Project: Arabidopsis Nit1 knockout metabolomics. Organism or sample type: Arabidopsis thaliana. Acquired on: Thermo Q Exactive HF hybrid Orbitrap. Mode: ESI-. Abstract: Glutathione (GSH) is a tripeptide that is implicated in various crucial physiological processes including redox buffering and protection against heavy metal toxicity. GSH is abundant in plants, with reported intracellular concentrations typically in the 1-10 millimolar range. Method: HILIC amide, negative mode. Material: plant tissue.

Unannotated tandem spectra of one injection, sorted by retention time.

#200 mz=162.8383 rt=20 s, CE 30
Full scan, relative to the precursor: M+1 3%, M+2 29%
61.987 17;
162.838 100

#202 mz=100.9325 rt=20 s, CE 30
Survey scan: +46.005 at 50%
59.013 2;
73.028 6;
100.932 100

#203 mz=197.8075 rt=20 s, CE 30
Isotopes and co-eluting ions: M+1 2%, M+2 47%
61.987 6;
141.912 4;
153.899 6;
160.841 36;
162.838 97;
197.808 100

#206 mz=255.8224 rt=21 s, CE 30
219.845 100;
255.823 4

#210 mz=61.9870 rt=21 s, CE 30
61.987 100

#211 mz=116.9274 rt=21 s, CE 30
73.028 2;
99.924 13;
116.927 100

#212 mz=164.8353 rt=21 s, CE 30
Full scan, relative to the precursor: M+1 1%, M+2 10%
61.987 4;
75.008 1;
121.029 6;
164.836 100

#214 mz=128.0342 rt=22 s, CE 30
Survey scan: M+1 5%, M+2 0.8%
66.059 1;
128.034 100

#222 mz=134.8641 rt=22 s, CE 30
52.012 1;
61.924 1;
104.898 1;
134.864 100

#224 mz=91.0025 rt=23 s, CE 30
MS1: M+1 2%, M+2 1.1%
53.993 80;
58.004 80;
63.028 83;
73.063 83;
73.874 78;
80.911 77;
82.980 100;
86.863 81;
87.960 76;
88.040 90

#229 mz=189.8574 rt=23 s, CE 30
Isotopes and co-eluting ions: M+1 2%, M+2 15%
61.987 19;
143.864 100;
161.875 45;
189.858 14

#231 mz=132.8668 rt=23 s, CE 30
59.941 1;
71.012 2;
115.003 7;
132.867 100

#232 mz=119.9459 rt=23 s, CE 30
61.987 100

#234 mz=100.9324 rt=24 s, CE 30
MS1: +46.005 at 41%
51.011 1;
73.028 2;
100.932 100

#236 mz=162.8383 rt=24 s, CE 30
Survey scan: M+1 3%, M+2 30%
61.987 19;
162.838 100

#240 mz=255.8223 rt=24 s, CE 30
219.845 100

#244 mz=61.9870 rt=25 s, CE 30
61.987 100

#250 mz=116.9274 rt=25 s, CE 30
73.028 1;
88.062 1;
99.925 17;
107.037 1;
116.927 100

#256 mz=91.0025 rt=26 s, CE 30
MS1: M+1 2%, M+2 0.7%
50.218 91;
88.980 100

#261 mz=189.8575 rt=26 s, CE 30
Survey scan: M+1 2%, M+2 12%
61.987 19;
143.864 100;
161.875 47;
189.858 17

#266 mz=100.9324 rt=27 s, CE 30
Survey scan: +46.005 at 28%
59.013 1;
59.915 1;
73.028 2;
100.932 100

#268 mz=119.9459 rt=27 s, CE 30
61.987 100

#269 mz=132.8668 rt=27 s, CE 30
71.012 1;
98.072 1;
115.003 5;
132.867 100

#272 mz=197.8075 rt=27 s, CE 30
61.987 5;
141.912 4;
153.899 5;
160.841 33;
162.838 85;
197.808 100

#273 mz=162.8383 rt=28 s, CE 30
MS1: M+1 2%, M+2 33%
61.987 25;
162.838 100

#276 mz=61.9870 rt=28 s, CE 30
61.987 100

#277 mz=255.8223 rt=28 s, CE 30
219.845 100;
255.822 5

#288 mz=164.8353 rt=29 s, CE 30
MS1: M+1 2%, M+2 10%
61.987 7;
75.008 1;
117.927 2;
121.029 10;
164.835 100

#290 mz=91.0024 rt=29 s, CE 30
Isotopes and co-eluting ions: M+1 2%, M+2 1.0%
64.251 100;
75.532 98

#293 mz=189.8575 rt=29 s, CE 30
61.987 19;
101.951 5;
143.864 100;
161.875 41;
189.857 13

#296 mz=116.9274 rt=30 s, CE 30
73.028 1;
99.925 17;
116.927 100

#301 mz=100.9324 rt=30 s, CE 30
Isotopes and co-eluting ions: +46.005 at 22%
58.919 1;
59.012 1;
64.082 1;
68.982 1;
73.028 1;
94.120 1;
100.932 100

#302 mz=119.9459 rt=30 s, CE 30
61.987 100

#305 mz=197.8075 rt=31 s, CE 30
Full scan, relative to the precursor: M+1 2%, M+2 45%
61.987 4;
141.911 4;
153.899 4;
160.841 34;
162.838 89;
197.808 100

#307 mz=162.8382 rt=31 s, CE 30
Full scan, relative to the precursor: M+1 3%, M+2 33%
61.987 24;
162.838 100

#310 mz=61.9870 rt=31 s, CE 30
61.987 100

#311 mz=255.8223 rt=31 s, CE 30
219.845 100

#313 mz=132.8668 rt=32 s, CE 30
71.012 2;
94.877 2;
115.002 5;
132.867 100

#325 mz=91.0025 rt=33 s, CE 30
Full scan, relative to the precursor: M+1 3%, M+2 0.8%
51.613 75;
54.886 100;
64.318 84

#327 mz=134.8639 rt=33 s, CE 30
63.434 1;
64.966 1;
117.543 1;
134.864 100

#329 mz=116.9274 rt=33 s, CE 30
73.028 2;
99.925 18;
116.927 100

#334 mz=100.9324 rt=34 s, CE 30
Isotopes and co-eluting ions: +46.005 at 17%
55.910 1;
59.012 1;
60.015 1;
73.028 1;
100.932 100

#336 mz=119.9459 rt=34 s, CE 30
61.987 100

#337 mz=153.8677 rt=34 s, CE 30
61.987 3;
92.126 2;
138.157 2;
153.868 100

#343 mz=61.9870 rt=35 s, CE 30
61.987 100

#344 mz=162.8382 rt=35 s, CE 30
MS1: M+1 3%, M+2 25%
61.987 32;
162.838 100

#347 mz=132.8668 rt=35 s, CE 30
71.013 6;
115.003 7;
132.867 100

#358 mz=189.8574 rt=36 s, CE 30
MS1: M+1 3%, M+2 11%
61.987 19;
101.951 6;
143.864 100;
161.875 48;
189.858 13

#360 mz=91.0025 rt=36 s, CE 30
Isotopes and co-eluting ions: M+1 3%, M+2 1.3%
51.956 100

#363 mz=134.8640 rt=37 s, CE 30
61.117 1;
65.067 1;
83.715 1;
124.314 1;
134.864 100

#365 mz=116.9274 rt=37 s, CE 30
73.028 1;
99.925 17;
116.927 100

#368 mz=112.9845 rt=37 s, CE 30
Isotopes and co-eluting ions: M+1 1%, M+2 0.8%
54.099 80;
57.303 83;
58.816 81;
68.713 100;
68.930 95;
105.267 80

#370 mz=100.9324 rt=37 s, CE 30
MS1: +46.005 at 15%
59.013 1;
73.028 1;
100.932 100

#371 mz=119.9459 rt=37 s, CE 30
61.987 100

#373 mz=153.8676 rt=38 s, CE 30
61.987 2;
79.182 1;
90.260 1;
92.988 1;
104.539 1;
111.538 1;
126.474 1;
153.868 100

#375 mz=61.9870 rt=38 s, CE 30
61.987 100

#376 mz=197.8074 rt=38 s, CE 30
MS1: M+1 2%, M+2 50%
61.987 5;
141.911 4;
153.899 4;
160.841 32;
162.838 86;
197.807 100

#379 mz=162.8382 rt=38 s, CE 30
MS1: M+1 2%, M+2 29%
61.987 31;
162.838 100

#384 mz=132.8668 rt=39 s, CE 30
71.013 6;
115.003 4;
132.867 100

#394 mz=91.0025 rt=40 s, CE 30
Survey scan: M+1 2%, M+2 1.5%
70.193 100;
78.173 95

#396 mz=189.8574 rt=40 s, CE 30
61.987 23;
101.951 5;
143.864 100;
161.875 51;
189.858 18

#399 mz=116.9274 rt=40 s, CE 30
73.028 2;
99.925 17;
116.927 100

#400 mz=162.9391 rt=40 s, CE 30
61.987 100

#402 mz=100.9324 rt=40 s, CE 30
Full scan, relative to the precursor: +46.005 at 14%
59.013 1;
73.028 2;
100.932 100

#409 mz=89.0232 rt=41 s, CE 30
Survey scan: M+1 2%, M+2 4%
50.324 17;
59.513 16;
71.021 19;
89.023 100

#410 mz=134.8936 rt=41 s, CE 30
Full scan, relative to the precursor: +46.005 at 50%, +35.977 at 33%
94.002 2;
133.274 3;
134.894 100

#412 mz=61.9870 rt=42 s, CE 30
61.987 100

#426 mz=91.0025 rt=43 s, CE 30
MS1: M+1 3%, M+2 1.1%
64.458 79;
64.951 100;
72.524 77;
74.409 79;
88.129 88

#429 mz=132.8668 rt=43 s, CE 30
71.012 6;
80.102 2;
115.003 8;
117.056 2;
132.867 100

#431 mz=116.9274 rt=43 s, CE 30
73.028 2;
99.925 18;
116.927 100

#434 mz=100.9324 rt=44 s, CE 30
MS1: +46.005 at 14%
73.028 1;
75.082 1;
100.932 100

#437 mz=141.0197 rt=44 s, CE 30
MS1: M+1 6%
65.013 16;
114.009 100;
141.020 68

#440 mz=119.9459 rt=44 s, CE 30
61.987 100

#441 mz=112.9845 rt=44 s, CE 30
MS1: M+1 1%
68.995 100;
100.940 64

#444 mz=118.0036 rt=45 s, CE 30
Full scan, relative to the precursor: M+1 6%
65.997 10;
74.023 2;
100.925 8;
118.004 100

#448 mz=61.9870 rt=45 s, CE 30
61.987 100

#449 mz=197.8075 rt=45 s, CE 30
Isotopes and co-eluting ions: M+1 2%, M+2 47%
61.987 4;
141.912 4;
153.899 4;
160.841 37;
162.838 96;
197.808 100

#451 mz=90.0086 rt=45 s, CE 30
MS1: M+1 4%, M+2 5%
90.009 100

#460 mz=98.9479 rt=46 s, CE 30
82.953 5;
98.948 100

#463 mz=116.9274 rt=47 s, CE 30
57.950 1;
73.028 2;
90.009 22;
99.925 16;
116.927 100

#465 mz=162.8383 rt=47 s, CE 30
55.055 2;
105.090 2;
112.857 2;
162.838 100

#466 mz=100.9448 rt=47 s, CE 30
84.950 5;
100.945 100

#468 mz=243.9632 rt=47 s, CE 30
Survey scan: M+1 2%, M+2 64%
98.948 100

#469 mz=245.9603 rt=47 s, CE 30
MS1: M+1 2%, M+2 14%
98.948 100;
100.945 96

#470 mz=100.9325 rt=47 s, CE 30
84.950 100

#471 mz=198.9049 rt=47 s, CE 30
98.948 100

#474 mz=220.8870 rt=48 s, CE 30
98.948 100;
220.887 5

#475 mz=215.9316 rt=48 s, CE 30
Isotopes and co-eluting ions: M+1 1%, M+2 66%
98.948 100

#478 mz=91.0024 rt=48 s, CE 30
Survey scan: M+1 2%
67.668 66;
91.006 100

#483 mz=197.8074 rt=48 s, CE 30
160.841 35;
162.838 91;
197.807 100

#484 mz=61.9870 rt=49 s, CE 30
61.987 100

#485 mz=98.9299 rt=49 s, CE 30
82.953 100

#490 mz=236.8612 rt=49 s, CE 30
98.948 100

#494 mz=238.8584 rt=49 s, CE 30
98.948 100;
100.945 60;
116.927 5

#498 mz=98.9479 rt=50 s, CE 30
82.953 5;
98.948 100

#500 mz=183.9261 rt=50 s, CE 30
98.948 100

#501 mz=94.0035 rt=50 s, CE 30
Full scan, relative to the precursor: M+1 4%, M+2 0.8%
64.005 39;
94.003 100

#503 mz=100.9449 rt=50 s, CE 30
84.950 4;
100.945 100

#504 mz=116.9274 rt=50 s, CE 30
73.028 1;
99.925 17;
116.927 100

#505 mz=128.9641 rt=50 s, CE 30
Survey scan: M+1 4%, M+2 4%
53.991 5;
56.979 100;
65.941 6;
128.964 82

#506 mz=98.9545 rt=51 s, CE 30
82.953 6;
98.954 100

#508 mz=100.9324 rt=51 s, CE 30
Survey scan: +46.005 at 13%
59.013 1;
73.028 2;
84.950 9;
100.933 100

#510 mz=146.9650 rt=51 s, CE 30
61.987 100;
87.924 8;
102.948 19

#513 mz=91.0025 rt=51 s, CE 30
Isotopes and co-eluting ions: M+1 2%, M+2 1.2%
55.691 86;
68.481 86;
74.989 100;
79.576 88

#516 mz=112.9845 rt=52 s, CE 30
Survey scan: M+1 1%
66.976 72;
68.994 100;
93.512 85

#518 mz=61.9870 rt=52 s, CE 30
61.987 100

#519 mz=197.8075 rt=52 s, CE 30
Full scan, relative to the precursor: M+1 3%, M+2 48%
160.841 33;
162.838 87;
197.807 100

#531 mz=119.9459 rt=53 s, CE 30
61.987 100

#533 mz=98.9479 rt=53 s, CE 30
82.953 5;
98.948 100

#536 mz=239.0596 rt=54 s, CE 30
91.021 8;
223.028 100

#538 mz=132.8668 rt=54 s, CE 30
71.013 2;
115.002 6;
132.867 100

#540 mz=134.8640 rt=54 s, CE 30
65.062 1;
68.473 1;
80.361 1;
134.864 100

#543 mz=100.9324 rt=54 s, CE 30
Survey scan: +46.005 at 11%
59.013 1;
73.028 1;
81.060 1;
84.950 1;
100.932 100

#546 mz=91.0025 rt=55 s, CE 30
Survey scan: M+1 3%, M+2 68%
52.617 92;
59.736 99;
62.434 100

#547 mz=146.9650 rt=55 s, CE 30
58.958 5;
61.987 100;
102.948 20

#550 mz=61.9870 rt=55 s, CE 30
61.987 100

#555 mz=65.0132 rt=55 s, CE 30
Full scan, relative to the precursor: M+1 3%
64.005 3;
65.013 100

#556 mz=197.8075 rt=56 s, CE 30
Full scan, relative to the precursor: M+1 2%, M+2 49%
160.841 37;
162.838 100;
197.808 90
